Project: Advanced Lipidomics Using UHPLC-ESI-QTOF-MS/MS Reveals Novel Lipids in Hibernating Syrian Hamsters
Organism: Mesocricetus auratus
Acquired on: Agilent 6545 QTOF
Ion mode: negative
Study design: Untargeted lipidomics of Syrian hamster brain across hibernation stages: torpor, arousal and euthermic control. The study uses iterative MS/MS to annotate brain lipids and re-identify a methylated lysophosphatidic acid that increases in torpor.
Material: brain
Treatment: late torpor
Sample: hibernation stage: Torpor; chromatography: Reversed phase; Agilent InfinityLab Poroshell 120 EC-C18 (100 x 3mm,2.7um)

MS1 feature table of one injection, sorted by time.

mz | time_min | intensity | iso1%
213.058 | 6.06 | 1.3e3 | -
834.585 | 6.07 | 4.2e3 | 48
878.611 | 6.08 | 2.8e3 | 54
862.615 | 6.08 | 1.8e3 | 58
960.614 | 6.08 | 1.0e3 | -
916.591 | 6.09 | 1.3e3 | 57
156.942 | 6.10 | 1.1e3 | -
395.313 | 6.11 | 3.2e3 | -
804.519 | 6.11 | 2.7e3 | 52
449.339 | 6.12 | 1.6e3 | 40
433.369 | 6.13 | 1.1e3 | -
806.540 | 6.14 | 2.2e3 | 51
716.521 | 6.14 | 1.7e3 | 52
965.536 | 6.14 | 1.4e3 | 52
481.425 | 6.14 | 1.2e3 | -
690.507 | 6.15 | 1.1e3 | 65
876.631 | 6.16 | 1.4e3 | -
771.931 | 6.16 | 4.5e3 | 83
499.399 | 6.16 | 3.0e3 | 40
819.519 | 6.16 | 1.3e3 | 63
127.076 | 6.16 | 1.2e3 | -
926.671 | 6.16 | 1.0e3 | 53
1626.869 | 6.17 | 2.9e3 | 97
840.655 | 6.17 | 2.7e3 | 46
903.650 | 6.17 | 2.6e3 | 58
1648.850 | 6.17 | 1.5e3 | 78
935.936 | 6.17 | 9.9e2 | 99
1545.371 | 6.17 | 9.7e2 | 84
745.501 | 6.18 | 5.2e3 | 50
1566.849 | 6.18 | 3.2e3 | 107
806.497 | 6.19 | 2.8e3 | -
594.455 | 6.19 | 2.0e3 | -
719.486 | 6.19 | 2.0e3 | 50
121.029 | 6.19 | 1.5e3 | -
798.528 | 6.21 | 1.7e3 | -
120.039 | 6.21 | 1.0e3 | -
766.503 | 6.21 | 1.6e3 | 61
742.502 | 6.22 | 1.0e3 | 58
814.522 | 6.24 | 1.0e3 | -
860.600 | 6.24 | 1.0e3 | -
154.947 | 6.26 | 1.1e3 | -
832.513 | 6.28 | 1.0e3 | -
952.500 | 6.29 | 1.8e3 | 102
786.564 | 6.29 | 1.1e3 | -
780.517 | 6.30 | 1.8e3 | 49
756.517 | 6.30 | 1.4e3 | -
963.491 | 6.31 | 1.1e3 | 96
742.537 | 6.32 | 1.4e3 | 61
795.517 | 6.34 | 2.2e3 | 48
904.542 | 6.35 | 5.6e3 | 48
926.524 | 6.35 | 1.2e3 | 65
986.544 | 6.36 | 1.6e3 | 56
142.019 | 6.36 | 1.0e3 | -
1382.815 | 6.36 | 9.8e2 | -
1008.526 | 6.36 | 1.2e3 | -
1013.497 | 6.38 | 1.2e3 | 115
942.486 | 6.39 | 2.5e3 | 96
782.497 | 6.40 | 1.9e3 | -
782.530 | 6.40 | 1.3e3 | 49
779.591 | 6.41 | 1.5e3 | 59
859.533 | 6.44 | 1.3e3 | 62
1179.735 | 6.45 | 1.3e3 | 67
733.481 | 6.46 | 9.6e2 | 61
1024.988 | 6.47 | 9.9e2 | -
771.517 | 6.48 | 1.5e3 | 50
517.297 | 6.48 | 1.2e3 | -
379.357 | 6.49 | 2.4e3 | 37
931.494 | 6.51 | 5.9e3 | 95
972.496 | 6.51 | 1.9e3 | 114
774.512 | 6.51 | 1.2e3 | -
774.507 | 6.53 | 1.3e3 | 61
392.352 | 6.55 | 3.7e3 | 37
767.497 | 6.55 | 1.3e3 | 70
773.532 | 6.56 | 1.3e3 | 63
798.528 | 6.56 | 2.6e3 | 55
871.533 | 6.56 | 1.9e3 | 51
659.464 | 6.56 | 1.1e3 | -
848.555 | 6.58 | 4.5e3 | 57
695.546 | 6.60 | 1.6e3 | -
1052.553 | 6.60 | 1.3e3 | 48
970.551 | 6.61 | 3.3e3 | 52
992.532 | 6.61 | 1.3e3 | 60
914.541 | 6.61 | 1.2e3 | -
654.530 | 6.61 | 2.4e3 | -
625.461 | 6.61 | 1.5e3 | 41
657.505 | 6.61 | 1.5e3 | 52
788.525 | 6.61 | 1.3e3 | 64
680.525 | 6.61 | 1.3e3 | -
170.832 | 6.61 | 1.1e3 | -
453.394 | 6.62 | 2.8e3 | 39
630.485 | 6.62 | 1.0e3 | 39
758.499 | 6.63 | 1.0e3 | 59
655.534 | 6.64 | 1.0e3 | -
874.571 | 6.66 | 1.7e3 | 58
545.383 | 6.66 | 1.4e3 | 41
685.525 | 6.69 | 1.9e3 | 51
709.481 | 6.69 | 1.3e3 | 57
347.010 | 6.71 | 2.8e3 | -
793.512 | 6.71 | 2.7e3 | 44
149.978 | 6.73 | 2.3e3 | -
638.537 | 6.74 | 9.9e2 | -
655.533 | 6.75 | 1.0e3 | -
630.485 | 6.75 | 9.7e2 | 47
167.975 | 6.76 | 1.1e3 | -
822.528 | 6.76 | 1.4e3 | 51
782.533 | 6.77 | 1.7e3 | 56
859.534 | 6.77 | 1.2e3 | 65
345.014 | 6.77 | 1.0e3 | -
824.555 | 6.78 | 5.9e3 | 40
809.517 | 6.78 | 5.2e3 | 44
146.967 | 6.78 | 1.6e3 | -
487.400 | 6.79 | 1.2e3 | 36
669.530 | 6.80 | 1.4e3 | 45
1006.008 | 6.80 | 1.3e3 | -
352.998 | 6.80 | 1.0e3 | -
715.972 | 6.81 | 1.7e3 | -
168.971 | 6.81 | 4.0e3 | -
711.541 | 6.82 | 1.5e3 | 48
403.357 | 6.83 | 1.9e3 | 41
832.560 | 6.85 | 4.6e3 | 50
182.970 | 6.86 | 1.1e3 | -
764.523 | 6.86 | 1.1e3 | 57
143.991 | 6.87 | 1.4e3 | -
116.972 | 6.89 | 1.3e3 | -
147.004 | 6.91 | 1.9e3 | -
776.524 | 6.91 | 9.9e2 | 51
101.966 | 6.92 | 1.7e3 | -
636.520 | 6.92 | 1.5e3 | 51
582.368 | 6.92 | 9.8e2 | -
917.536 | 6.93 | 2.8e3 | 62
858.576 | 6.95 | 2.7e3 | 41
999.539 | 6.95 | 1.6e3 | 66
909.549 | 6.96 | 7.4e3 | 49
780.518 | 6.96 | 1.1e3 | 54
695.545 | 6.96 | 1.3e3 | 52
790.538 | 6.99 | 1.7e3 | 49
228.938 | 7.00 | 1.1e3 | -
439.320 | 7.02 | 1.1e3 | 38
844.548 | 7.04 | 2.1e3 | 66
809.508 | 7.05 | 4.4e3 | 48
890.562 | 7.06 | 1.5e3 | 53
721.501 | 7.06 | 3.7e3 | 43
571.468 | 7.09 | 6.5e3 | 41
544.449 | 7.09 | 3.1e3 | 36
770.533 | 7.09 | 9.7e2 | 49
594.488 | 7.10 | 1.6e3 | -
508.473 | 7.11 | 2.1e3 | 43
110.007 | 7.11 | 1.1e3 | -
622.465 | 7.11 | 2.3e3 | -
236.078 | 7.12 | 3.6e3 | -
943.550 | 7.13 | 1.2e3 | 51
782.531 | 7.15 | 1.1e3 | -
529.461 | 7.17 | 1.6e3 | 36
843.583 | 7.18 | 6.7e3 | 45
699.478 | 7.18 | 1.1e3 | 37
411.277 | 7.18 | 1.0e3 | -
925.586 | 7.19 | 4.0e3 | 50
1007.589 | 7.19 | 1.9e3 | 57
911.523 | 7.19 | 1.5e3 | 59
993.537 | 7.19 | 1.4e3 | 52
1089.591 | 7.19 | 1.1e3 | 57
1071.537 | 7.19 | 9.8e2 | 66
1131.559 | 7.20 | 2.7e3 | 62
711.541 | 7.20 | 2.2e3 | 53
693.529 | 7.20 | 2.0e3 | 49
1213.563 | 7.20 | 1.4e3 | 59
738.624 | 7.20 | 1.3e3 | 45
678.603 | 7.20 | 9.8e2 | 45
1049.554 | 7.21 | 6.2e3 | 63
134.894 | 7.21 | 9.7e2 | -
829.520 | 7.21 | 3.2e3 | 54
581.394 | 7.21 | 1.8e3 | 37
521.368 | 7.21 | 1.6e3 | -
507.354 | 7.22 | 4.8e3 | 40
593.019 | 7.22 | 2.2e3 | -
764.616 | 7.22 | 1.3e3 | -
466.309 | 7.23 | 4.0e3 | -
781.513 | 7.23 | 1.4e3 | -
383.174 | 7.23 | 1.0e3 | -
859.517 | 7.24 | 1.8e3 | 41
842.554 | 7.24 | 1.8e3 | -
120.924 | 7.24 | 9.8e2 | -
876.588 | 7.24 | 9.7e2 | -
151.995 | 7.25 | 7.3e3 | -
775.510 | 7.25 | 7.3e3 | -
933.548 | 7.25 | 3.7e3 | 55
742.536 | 7.25 | 2.9e3 | 50
810.529 | 7.25 | 2.4e3 | 50
632.448 | 7.25 | 2.1e3 | 41
337.204 | 7.25 | 1.2e3 | -
860.598 | 7.25 | 1.1e3 | 68
718.537 | 7.25 | 1.0e3 | -
560.353 | 7.25 | 1.0e3 | -
492.970 | 7.25 | 1.0e3 | -
123.968 | 7.26 | 5.9e3 | -
297.152 | 7.26 | 5.5e3 | 24
265.147 | 7.26 | 4.7e3 | 19
119.924 | 7.26 | 3.6e3 | -
393.373 | 7.26 | 2.4e3 | -
774.516 | 7.26 | 2.1e3 | -
920.612 | 7.26 | 1.8e3 | 52
883.533 | 7.26 | 1.4e3 | 57
489.376 | 7.26 | 1.3e3 | -
1208.463 | 7.26 | 1.2e3 | -
499.356 | 7.26 | 6.3e3 | 31
1102.518 | 7.26 | 5.9e3 | 55
319.231 | 7.26 | 5.8e3 | 20
452.356 | 7.26 | 4.4e3 | -
758.533 | 7.26 | 3.4e3 | 52
124.966 | 7.26 | 3.3e3 | -
796.548 | 7.26 | 3.0e3 | 51
741.507 | 7.26 | 2.4e3 | -
1044.456 | 7.26 | 2.2e3 | 45
863.569 | 7.26 | 2.2e3 | -
866.559 | 7.26 | 1.9e3 | 52
485.272 | 7.26 | 1.8e3 | 45
884.592 | 7.26 | 1.7e3 | -
787.572 | 7.26 | 1.5e3 | -
309.173 | 7.27 | 2.1e3 | -
850.570 | 7.27 | 1.9e3 | 46
852.583 | 7.27 | 1.5e3 | 49
1266.523 | 7.27 | 1.4e3 | 74
954.488 | 7.27 | 1.3e3 | 72
489.317 | 7.27 | 1.2e3 | 35
1226.509 | 7.27 | 9.7e2 | -
744.518 | 7.28 | 7.0e3 | 46
846.548 | 7.28 | 2.0e3 | 48
800.588 | 7.28 | 1.9e3 | 46
928.551 | 7.28 | 1.5e3 | 58
353.202 | 7.28 | 1.5e3 | -
561.350 | 7.28 | 1.4e3 | 40
1126.460 | 7.28 | 1.1e3 | -
740.567 | 7.29 | 7.1e3 | 49
498.358 | 7.29 | 3.3e3 | -
1184.520 | 7.29 | 2.8e3 | 70
786.569 | 7.29 | 2.2e3 | -
825.585 | 7.29 | 2.2e3 | -
172.998 | 7.29 | 2.0e3 | -
533.359 | 7.29 | 1.7e3 | -
763.521 | 7.29 | 1.3e3 | -
1308.511 | 7.29 | 1.2e3 | 57
872.483 | 7.29 | 1.1e3 | 49
806.575 | 7.30 | 3.8e3 | 48
1028.503 | 7.30 | 1.6e3 | 64
896.502 | 7.30 | 1.2e3 | -
139.007 | 7.30 | 1.1e3 | -
537.343 | 7.30 | 1.1e3 | -
523.330 | 7.30 | 1.9e3 | 54
294.179 | 7.30 | 9.7e2 | -
864.497 | 7.31 | 6.2e3 | 48
946.501 | 7.31 | 2.4e3 | 60
878.492 | 7.31 | 1.2e3 | -
580.395 | 7.32 | 4.2e3 | -
419.301 | 7.32 | 1.7e3 | -
738.517 | 7.32 | 1.2e3 | -
1110.506 | 7.32 | 1.0e3 | 54
832.548 | 7.33 | 6.5e3 | 56
784.571 | 7.33 | 2.3e3 | 51
807.531 | 7.33 | 1.2e3 | -
482.324 | 7.34 | 1.2e3 | -
732.268 | 7.34 | 1.0e3 | -
892.487 | 7.35 | 1.0e3 | -
650.265 | 7.35 | 9.9e2 | 40
460.329 | 7.36 | 2.0e3 | -
695.545 | 7.36 | 1.4e3 | 40
496.362 | 7.36 | 1.4e3 | -
922.522 | 7.36 | 1.2e3 | -
734.533 | 7.37 | 1.3e3 | -
598.487 | 7.38 | 4.9e3 | 24
511.349 | 7.38 | 3.6e3 | 34
497.359 | 7.38 | 2.3e3 | -
619.506 | 7.38 | 1.3e3 | -
453.393 | 7.38 | 1.1e3 | 42
398.265 | 7.39 | 7.5e3 | -
620.504 | 7.39 | 6.1e3 | 37
698.558 | 7.39 | 1.3e3 | 55
964.507 | 7.40 | 1.5e3 | -
408.283 | 7.40 | 1.4e3 | -
648.481 | 7.40 | 6.2e3 | 36
946.578 | 7.40 | 5.7e3 | 47
570.465 | 7.40 | 4.1e3 | 44
758.577 | 7.40 | 3.5e3 | 52
890.572 | 7.40 | 9.7e2 | 57
1028.580 | 7.41 | 2.4e3 | 60
1110.583 | 7.41 | 1.2e3 | 61
622.487 | 7.42 | 3.4e3 | 52
467.409 | 7.43 | 2.2e3 | -
293.176 | 7.44 | 4.1e3 | -
1572.897 | 7.45 | 1.6e3 | 90
279.232 | 7.45 | 1.3e3 | -
869.599 | 7.49 | 1.8e3 | 59
718.537 | 7.49 | 1.3e3 | -
1175.774 | 7.50 | 1.1e3 | 82
821.533 | 7.50 | 1.1e3 | -
954.565 | 7.50 | 6.3e3 | 50
894.541 | 7.50 | 1.2e3 | 53
1118.570 | 7.50 | 1.1e3 | -
831.436 | 7.51 | 1.2e3 | 50
727.452 | 7.51 | 1.2e3 | 48
793.534 | 7.51 | 9.9e2 | -
797.532 | 7.52 | 7.6e3 | 44
394.317 | 7.52 | 1.1e3 | -
794.533 | 7.53 | 6.7e3 | 48
1036.568 | 7.53 | 2.7e3 | 52
110.007 | 7.53 | 1.2e3 | -
185.081 | 7.53 | 1.1e3 | -
817.559 | 7.53 | 9.6e2 | -
719.544 | 7.54 | 1.3e3 | 50
956.572 | 7.54 | 1.1e3 | -
285.181 | 7.55 | 2.5e3 | -
890.512 | 7.56 | 3.0e3 | -
808.510 | 7.57 | 6.3e3 | 46
891.591 | 7.57 | 1.0e3 | 42
972.515 | 7.58 | 1.6e3 | -
502.418 | 7.58 | 1.4e3 | -
846.563 | 7.59 | 1.4e3 | 59
890.589 | 7.60 | 1.6e3 | -
501.415 | 7.60 | 4.7e3 | -
1008.515 | 7.61 | 2.0e3 | -
870.504 | 7.61 | 1.5e3 | -
847.491 | 7.61 | 1.1e3 | -
926.512 | 7.62 | 5.5e3 | 49
809.550 | 7.63 | 4.4e3 | -
1009.519 | 7.64 | 1.2e3 | -
891.516 | 7.65 | 1.6e3 | -
871.507 | 7.65 | 1.0e3 | -
1090.518 | 7.65 | 1.1e3 | -
395.313 | 7.68 | 2.4e3 | -
828.554 | 7.68 | 1.1e3 | 52
932.573 | 7.70 | 2.7e3 | -
607.493 | 7.70 | 1.7e3 | 53
626.535 | 7.70 | 1.6e3 | 52
810.528 | 7.70 | 8.0e3 | 48
784.593 | 7.70 | 4.2e3 | -
810.585 | 7.71 | 2.5e3 | 43
838.561 | 7.71 | 9.8e2 | 66
832.509 | 7.72 | 2.3e3 | -
788.576 | 7.72 | 1.3e3 | 43
785.596 | 7.73 | 2.3e3 | 35
689.495 | 7.73 | 2.0e3 | -
770.494 | 7.73 | 1.1e3 | 60
1087.586 | 7.73 | 9.8e2 | -
1004.580 | 7.74 | 3.6e3 | 56
661.480 | 7.74 | 2.9e3 | 49
621.528 | 7.74 | 2.0e3 | -
933.577 | 7.74 | 1.3e3 | -
1086.583 | 7.75 | 1.4e3 | -
724.572 | 7.75 | 1.1e3 | -
623.499 | 7.76 | 1.3e3 | -
620.524 | 7.77 | 4.6e3 | -
127.075 | 7.77 | 1.0e3 | -
879.592 | 7.78 | 1.7e3 | -
914.512 | 7.78 | 1.1e3 | -
958.589 | 7.79 | 2.1e3 | 54
471.334 | 7.80 | 1.6e3 | -
833.513 | 7.80 | 1.2e3 | -
614.535 | 7.80 | 1.9e3 | 43
788.525 | 7.81 | 6.1e3 | 47
870.525 | 7.82 | 1.2e3 | 50
617.510 | 7.82 | 1.1e3 | 45
640.533 | 7.82 | 9.7e2 | -
468.281 | 7.83 | 3.7e3 | -
799.567 | 7.83 | 1.1e3 | -
763.596 | 7.84 | 1.5e3 | 65
887.564 | 7.85 | 1.5e3 | 64
798.564 | 7.85 | 2.1e3 | -
111.004 | 7.85 | 2.1e3 | -
443.259 | 7.90 | 1.2e3 | -
582.509 | 7.91 | 4.4e3 | 33
981.584 | 7.91 | 1.6e3 | -
519.281 | 7.91 | 1.2e3 | -
822.567 | 7.92 | 1.1e3 | 70
585.484 | 7.92 | 1.0e3 | 41
741.516 | 7.94 | 1.1e3 | -
898.578 | 7.95 | 6.7e3 | 54
714.506 | 7.95 | 4.6e3 | -
802.539 | 7.95 | 1.6e3 | 63
948.592 | 7.95 | 1.0e3 | 58
866.590 | 7.95 | 3.7e3 | 53
984.515 | 7.95 | 1.5e3 | -
846.504 | 7.95 | 1.3e3 | 43
780.558 | 7.95 | 1.3e3 | 54
1062.583 | 7.95 | 1.2e3 | 62
117.018 | 7.97 | 9.7e2 | -
902.513 | 7.98 | 3.7e3 | 53
715.510 | 7.98 | 2.0e3 | 35
451.328 | 7.99 | 1.2e3 | -
900.581 | 8.00 | 1.1e3 | -
760.592 | 8.01 | 9.7e2 | 60
775.597 | 8.02 | 2.2e3 | 51
804.553 | 8.02 | 1.1e3 | 57
728.522 | 8.05 | 2.1e3 | 40
916.578 | 8.06 | 1.9e3 | 48
667.514 | 8.09 | 1.4e3 | -
131.034 | 8.09 | 1.2e3 | -
779.563 | 8.10 | 2.7e3 | -
778.559 | 8.13 | 5.5e3 | -
984.604 | 8.13 | 1.2e3 | 55
517.297 | 8.14 | 1.2e3 | -
638.535 | 8.15 | 1.1e3 | -
